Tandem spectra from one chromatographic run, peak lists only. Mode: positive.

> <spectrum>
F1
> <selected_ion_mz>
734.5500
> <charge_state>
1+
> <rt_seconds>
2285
    184.009   100
    185.004   31
    186.016   13

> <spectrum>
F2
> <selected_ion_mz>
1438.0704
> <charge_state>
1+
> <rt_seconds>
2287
    732.589   100
    706.568   94
    720.604   15
    746.580   13
    915.762   6
    1379.104   6
    889.677   6
    917.681   4
    733.544   4
    918.618   3
    734.630   3
    705.649   3
    916.769   2
    707.353   2
    704.675   2

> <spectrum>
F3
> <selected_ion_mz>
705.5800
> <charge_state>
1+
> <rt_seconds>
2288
    184.017   100
    185.022   27
    687.679   17
    186.046   15

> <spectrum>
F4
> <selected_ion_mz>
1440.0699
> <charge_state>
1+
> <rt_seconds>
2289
    733.558   100
    707.550   96
    734.566   60
    706.535   60
    708.545   57
    732.560   52
    721.595   14
    1381.136   13
    747.584   12
    720.646   10
    722.639   9
    748.648   9
    746.537   7
    890.645   6
    917.689   5
    891.710   4
    915.781   4
    916.661   4
    735.654   2

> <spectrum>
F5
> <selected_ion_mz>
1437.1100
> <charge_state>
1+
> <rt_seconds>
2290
    916.661   100
    704.610   92
    733.573   85
    917.718   78
    732.526   69
    915.596   53
    705.630   53
    703.647   48
    734.642   44
    678.596   13
    679.538   12
    759.705   11
    747.690   9
    758.679   8
    746.779   6
    1378.187   5
    719.629   5
    748.632   4
    718.612   4
    887.495   4
    706.640   4
    918.656   3
    818.860   3
    857.485   3
    836.818   3
    687.784   2
    888.815   2
    693.617   2

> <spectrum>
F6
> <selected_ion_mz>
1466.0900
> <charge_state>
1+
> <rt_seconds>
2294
    733.576   100
    734.560   57
    732.554   53
    747.578   12
    748.583   9
    1407.058   7
    746.572   7
    759.608   6
    917.637   6
    916.685   6
    760.659   3
    706.664   3
    707.688   3
    758.604   2
    915.678   2

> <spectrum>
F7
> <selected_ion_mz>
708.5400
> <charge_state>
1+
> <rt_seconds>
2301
    184.072   100
    185.076   26
    186.076   12

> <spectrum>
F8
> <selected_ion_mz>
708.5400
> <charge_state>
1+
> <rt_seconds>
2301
    183.995   100
    184.994   31
    185.996   13
    652.381   5

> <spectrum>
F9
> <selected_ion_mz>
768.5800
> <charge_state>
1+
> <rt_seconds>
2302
    184.008   100
    185.014   28
    627.570   19
    186.011   11
    625.563   3
    709.575   2

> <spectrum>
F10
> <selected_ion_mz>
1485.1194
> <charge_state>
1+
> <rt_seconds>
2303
    965.655   100
    782.590   93
    703.606   51
    796.602   9
    752.642   5
    783.592   4
    732.593   4
    733.695   3
    702.507   3
    753.655   3
    966.686   3
    1426.214   2
    717.665   2

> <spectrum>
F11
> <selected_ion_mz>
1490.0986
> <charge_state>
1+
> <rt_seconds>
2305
    758.571   100
    732.582   84
    772.559   15
    746.650   14
    915.681   6
    941.621   5
    1431.051   5
    759.234   3

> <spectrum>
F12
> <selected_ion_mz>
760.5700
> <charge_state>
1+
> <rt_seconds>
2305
    184.055   100
    185.033   28
    186.035   11

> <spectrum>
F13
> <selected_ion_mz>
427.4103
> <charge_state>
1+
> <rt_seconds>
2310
    335.313   100
    409.378   58
    125.073   51
    111.061   48
    353.328   48
    97.096   42
    153.096   33
    139.088   31
    337.357   30
    209.164   26
    223.171   26
    195.154   25
    237.180   25
    167.106   25
    251.198   23
    391.452   21
    181.129   21
    239.198   20
    265.217   18
    253.304   13
    371.301   13
    93.071   12
    225.258   12
    197.176   12
    279.262   11
    155.110   10
    127.121   9
    367.343   9

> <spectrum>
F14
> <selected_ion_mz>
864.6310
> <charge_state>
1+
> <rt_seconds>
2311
    184.072   100
    522.521   96
    284.292   46
    256.260   29
    266.282   22
    664.607   8
    852.594   7
    145.871   7
    185.077   7
    427.405   7
    238.099   7
    321.210   6
    200.771   6
    309.709   6
    315.886   6
    643.367   6
    341.005   6
    474.578   5
    366.288   5
    102.904   5
    105.116   5

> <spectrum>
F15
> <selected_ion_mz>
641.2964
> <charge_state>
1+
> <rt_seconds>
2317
    624.304   100
    267.234   68
    340.004   23
    623.627   14
    249.232   4

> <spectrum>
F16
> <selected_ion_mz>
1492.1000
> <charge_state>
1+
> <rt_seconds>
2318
    759.588   100
    733.569   93
    760.570   62
    758.557   58
    732.620   49
    734.642   47
    747.611   15
    1433.001   14
    773.568   12
    746.655   9
    772.722   8
    774.693   7
    748.653   7
    943.787   6
    942.693   5
    916.745   4
    917.708   4
    941.709   3
    735.450   2

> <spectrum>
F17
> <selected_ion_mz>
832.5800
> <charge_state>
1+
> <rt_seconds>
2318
    184.008   100
    772.544   59
    773.540   32
    648.530   8
    647.680   7
    771.635   7
    649.598   5
    184.927   3
    522.386   3
    774.517   2

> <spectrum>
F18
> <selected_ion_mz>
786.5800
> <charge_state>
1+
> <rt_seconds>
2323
    183.996   100
    184.989   26
    743.472   14
    645.481   13
    185.994   11
    727.479   4

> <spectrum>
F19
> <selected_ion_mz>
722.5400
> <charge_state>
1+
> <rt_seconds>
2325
    364.253   100
    359.249   29
    184.012   20
    704.540   19
    362.243   17
    185.039   6
    598.515   6
    361.265   5
    186.050   3
    705.543   3
    581.526   3

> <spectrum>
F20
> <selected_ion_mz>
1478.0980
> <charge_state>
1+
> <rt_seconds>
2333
    758.566   100
    720.578   82
    746.589   19
    732.634   17
    772.610   15
    734.588   15
    1419.032   8
    941.636   6
    903.629   6
    759.540   3
    760.671   3

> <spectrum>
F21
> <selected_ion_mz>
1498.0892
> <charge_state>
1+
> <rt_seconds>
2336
    766.594   100
    732.573   53
    792.628   26
    793.624   19
    976.769   12
    780.607   10
    740.554   10
    746.608   9
    706.640   9
    758.685   8
    1439.135   7
    915.624   6
    975.785   5
    705.640   5
    767.346   4
    808.644   3
    716.609   3
    782.639   3
    949.773   3
    690.600   3
    765.717   2
    807.735   2
    772.681   2

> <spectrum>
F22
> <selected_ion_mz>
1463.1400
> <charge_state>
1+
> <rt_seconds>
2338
    758.591   100
    941.644   95
    705.617   63
    772.588   9
    719.609   6
    759.661   4
    942.630   4
    704.578   4
    1404.055   3
    943.624   2
    861.718   2

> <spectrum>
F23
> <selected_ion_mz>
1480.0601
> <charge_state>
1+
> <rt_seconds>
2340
    759.658   100
    721.575   94
    760.570   63
    758.573   57
    720.571   55
    722.621   53
    734.651   27
    733.623   26
    747.569   20
    748.643   20
    732.579   17
    773.649   15
    774.625   11
    746.579   11
    736.609   10
    1421.062   9
    735.654   9
    772.602   7
    904.670   6
    905.667   4
    942.608   4
    761.480   4
    943.712   4
    941.932   3
    766.763   2

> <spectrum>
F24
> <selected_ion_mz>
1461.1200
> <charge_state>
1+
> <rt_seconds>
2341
    941.666   100
    758.581   79
    703.609   55
    772.631   9
    759.539   4
    756.586   3
    717.682   3
    702.637   3
    939.708   2
    755.666   2
    685.609   2
    861.745   2

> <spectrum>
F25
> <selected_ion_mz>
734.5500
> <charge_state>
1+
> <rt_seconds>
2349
    184.001   100
    185.001   30
    186.013   12
    350.242   5
    385.231   2

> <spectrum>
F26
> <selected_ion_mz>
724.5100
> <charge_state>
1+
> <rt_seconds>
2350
    365.260   100
    364.257   69
    366.243   49
    706.532   35
    360.266   30
    361.247   21
    359.253   16
    668.396   9
    583.551   7
    366.915   3
    267.227   2

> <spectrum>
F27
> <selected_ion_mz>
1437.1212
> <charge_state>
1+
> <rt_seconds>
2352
    732.556   100
    915.613   95
    705.603   72
    746.586   9
    719.604   5
    916.568   3
    733.629   3
    888.746   2
    704.658   2

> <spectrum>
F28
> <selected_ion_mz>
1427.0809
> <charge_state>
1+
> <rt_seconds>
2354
    721.578   100
    904.602   94
    706.565   83
    720.551   77
    707.618   59
    905.660   51
    722.591   45
    705.598   44
    903.655   34
    735.675   9
    734.690   6
    825.759   5
    719.654   5
    736.876   3
    1368.151   3
    1009.031   3
    1392.187   3
    1013.942   3
    747.612   2
    890.680   2
    824.768   2
    889.995   2

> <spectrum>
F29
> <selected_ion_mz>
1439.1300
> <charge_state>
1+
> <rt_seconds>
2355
    733.595   100
    916.641   70
    706.618   62
    917.663   56
    732.592   53
    707.600   46
    734.593   43
    705.675   33
    915.660   28
    747.625   10
    720.675   6
    721.613   6
    746.623   6
    1380.148   5
    748.711   5
    889.738   3
    890.744   2

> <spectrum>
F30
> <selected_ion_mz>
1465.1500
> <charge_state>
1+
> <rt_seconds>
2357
    759.624   100
    942.689   76
    706.642   64
    943.687   57
    758.605   54
    760.614   50
    707.627   37
    733.579   33
    732.609   31
    705.653   29
    941.673   25
    773.684   12
    746.688   5
    747.708   5
    772.633   4
    1406.193   4
    720.732   4
    721.676   4
    774.695   3
    719.876   2
    889.781   2
    915.705   2

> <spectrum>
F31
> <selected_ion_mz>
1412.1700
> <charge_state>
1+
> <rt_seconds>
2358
    706.623   100
    707.614   54
    705.640   52
    889.671   49
    890.666   46
    888.672   14
    720.709   5
    721.654   3

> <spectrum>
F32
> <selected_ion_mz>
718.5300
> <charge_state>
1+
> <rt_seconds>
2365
    577.532   100
    184.039   17
    576.571   14
    575.565   10
    556.568   8
    578.169   4

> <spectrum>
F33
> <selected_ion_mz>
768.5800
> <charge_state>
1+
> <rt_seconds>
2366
    627.550   100
    184.017   65
    626.568   12
    709.479   11
    185.004   9
    625.556   7
    599.524   3
    186.010   3
    585.534   3
    751.523   2

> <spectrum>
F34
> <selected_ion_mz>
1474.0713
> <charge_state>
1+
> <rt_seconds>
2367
    717.574   100
    758.579   89
    716.544   86
    759.630   54
    953.730   44
    690.593   40
    941.679   37
    743.629   36
    784.651   33
    742.625   32
    772.608   28
    770.715   28
    691.650   26
    785.686   20
    769.826   18
    768.647   18
    1416.266   18
    733.578   16
    705.670   15
    731.640   15
    732.595   14
    783.826   14
    730.565   11
    767.591   9
    952.687   9
    799.523   7
    707.761   6
    715.589   6

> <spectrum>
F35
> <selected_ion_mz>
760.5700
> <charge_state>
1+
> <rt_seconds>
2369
    184.036   100
    185.033   29
    186.003   10

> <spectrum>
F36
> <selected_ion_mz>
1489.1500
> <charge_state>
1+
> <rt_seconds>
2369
    784.637   100
    967.692   83
    705.619   55
    798.723   8
    783.765   6
    966.766   5
    706.639   3
    719.601   3
    887.723   3
    785.600   3
    782.759   3
    704.529   2
    707.619   2

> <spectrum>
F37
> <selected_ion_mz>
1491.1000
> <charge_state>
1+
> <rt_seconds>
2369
    758.637   100
    759.605   99
    732.617   96
    733.586   81
    785.659   54
    968.736   41
    784.689   38
    706.692   31
    969.713   26
    786.615   24
    707.633   20
    773.704   18
    705.654   17
    772.626   17
    967.796   16
    747.673   16
    1432.203   12
    746.692   10
    942.776   8
    916.727   6
    799.808   5
    941.772   5
    721.775   3
    798.640   3
    720.736   3
    915.783   2
    882.681   2
    888.751   2

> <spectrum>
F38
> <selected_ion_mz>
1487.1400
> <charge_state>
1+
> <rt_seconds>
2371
    782.589   100
    965.650   98
    705.613   57
    967.675   41
    784.592   32
    703.591   23
    796.699   10
    781.786   9
    966.621   5
    798.665   4
    780.720   4
    783.627   4
    1428.120   4
    964.727   3
    704.590   3
    755.564   3
    888.811   3
    706.854   2
    759.663   2

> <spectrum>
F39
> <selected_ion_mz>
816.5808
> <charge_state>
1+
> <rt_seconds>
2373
    183.981   100
    631.573   21
    550.322   15
    675.560   11
    506.377   3
    756.570   2

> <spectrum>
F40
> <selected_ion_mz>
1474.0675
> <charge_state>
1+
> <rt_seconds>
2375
    716.572   100
    758.566   86
    784.656   69
    690.565   59
    742.673   33
    768.591   24
    732.740   19
    767.836   18
    1415.051   16
    772.639   16
    769.724   14
    798.703   14
    704.543   12
    715.723   12
    967.740   11
    705.770   10
    730.614   10
    692.687   9
    759.631   9
    766.981   8
    733.622   7
    760.650   7
    941.879   6
    707.589   6
    714.902   6
    785.503   6
    951.783   5
    754.632   5

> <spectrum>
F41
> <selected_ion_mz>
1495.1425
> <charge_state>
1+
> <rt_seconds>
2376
    790.594   100
    973.655   76
    705.623   60
    804.662   10
    791.659   6
    704.566   4
    792.594   4
    719.702   4
    1436.176   3
    759.552   3
    975.746   3
    888.682   3
    733.637   3
    736.599   3
    762.651   3
    737.684   2
    703.681   2
    763.557   2
    761.722   2

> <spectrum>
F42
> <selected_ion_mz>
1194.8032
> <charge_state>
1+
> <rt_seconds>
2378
    785.279   100
    841.440   78
    729.304   66
    897.420   62
    731.421   48
    675.392   39
    619.296   21
    563.261   17
    840.792   16
    953.545   15
    787.506   14
    899.658   10
    843.554   8
    732.052   5
    728.389   3
    785.983   3
    952.854   3
    842.391   2

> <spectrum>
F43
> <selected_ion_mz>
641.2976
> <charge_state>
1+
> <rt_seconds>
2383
    624.171   100
    267.200   57
    585.408   28
    339.964   19
    584.381   7
    529.399   3
    622.555   3
    570.517   2
    355.302   2
    249.251   2

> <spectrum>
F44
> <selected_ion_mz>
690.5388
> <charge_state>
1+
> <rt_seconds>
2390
    184.027   100
    549.507   74
    634.424   10
    450.287   7
    550.176   3

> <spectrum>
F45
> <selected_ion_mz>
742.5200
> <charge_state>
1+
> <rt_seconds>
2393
    601.529   100
    184.024   18
    600.557   12
    683.472   10
    599.536   8
    602.308   5

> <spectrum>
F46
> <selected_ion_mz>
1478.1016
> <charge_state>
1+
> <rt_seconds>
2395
    758.587   100
    720.563   92
    732.539   53
    746.581   52
    772.628   13
    734.693   11
    760.619   8
    1419.139   7
    941.752   6
    903.597   4
    747.631   3
    759.425   3
    915.797   3

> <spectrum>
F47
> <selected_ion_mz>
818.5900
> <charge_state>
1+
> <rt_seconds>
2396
    184.023   100
    185.008   20
    633.596   11
    551.346   11
    550.399   5
    552.348   5
    186.022   4
    759.550   3
    507.397   2
    677.653   2

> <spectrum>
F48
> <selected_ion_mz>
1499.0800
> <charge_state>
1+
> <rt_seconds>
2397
    809.628   100
    766.638   69
    808.567   69
    690.686   61
    767.598   58
    691.587   56
    782.599   42
    733.609   36
    792.559   35
    732.650   33
    741.551   28
    717.614   24
    793.669   22
    791.621   22
    1440.106   21
    965.847   18
    790.773   17
    707.643   17
    704.615   17
    721.679   17
    781.674   16
    740.631   15
    991.791   15
    708.477   14
    807.931   14
    822.654   13
    747.562   13
    759.544   12

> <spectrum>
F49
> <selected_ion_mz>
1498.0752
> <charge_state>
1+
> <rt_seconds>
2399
    808.582   100
    766.572   60
    690.599   56
    792.693   36
    732.601   35
    791.715   34
    740.700   26
    706.594   24
    716.645   23
    1439.228   22
    707.644   22
    758.683   19
    822.728   15
    790.741   14
    704.613   13
    784.799   12
    796.719   12
    708.654   11
    975.689   10
    705.705   10
    782.721   9
    974.691   9
    720.566   9
    746.662   8
    781.727   8
    991.732   6
    806.730   6
    734.490   6

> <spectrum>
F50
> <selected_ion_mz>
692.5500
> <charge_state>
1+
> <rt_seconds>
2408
    184.031   100
    185.025   24
    186.021   10
    636.450   6
    451.295   4
    452.307   3
    551.533   3

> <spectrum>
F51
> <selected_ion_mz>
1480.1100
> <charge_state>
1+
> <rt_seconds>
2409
    790.586   100
    747.590   73
    759.606   66
    690.562   59
    733.575   53
    721.593   50
    748.576   42
    746.609   41
    734.566   39
    760.607   37
    720.537   33
    732.671   32
    758.615   31
    722.582   26
    1421.038   18
    761.594   12
    804.592   10
    773.616   9
    704.571   8
    774.579   6
    762.647   6
    735.654   6
    873.663   6
    973.730   6
    736.573   4
    772.623   4
    904.684   4
    916.659   4

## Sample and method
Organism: Homo sapiens
Mass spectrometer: LTQ Orbitrap Velos
Preparation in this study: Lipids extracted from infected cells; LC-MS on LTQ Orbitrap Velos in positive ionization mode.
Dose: MOI 5
Treatment: mock infection
Strain: 2B4
Method: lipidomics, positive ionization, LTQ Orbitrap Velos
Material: cells
Time: 72 h post-infection
Data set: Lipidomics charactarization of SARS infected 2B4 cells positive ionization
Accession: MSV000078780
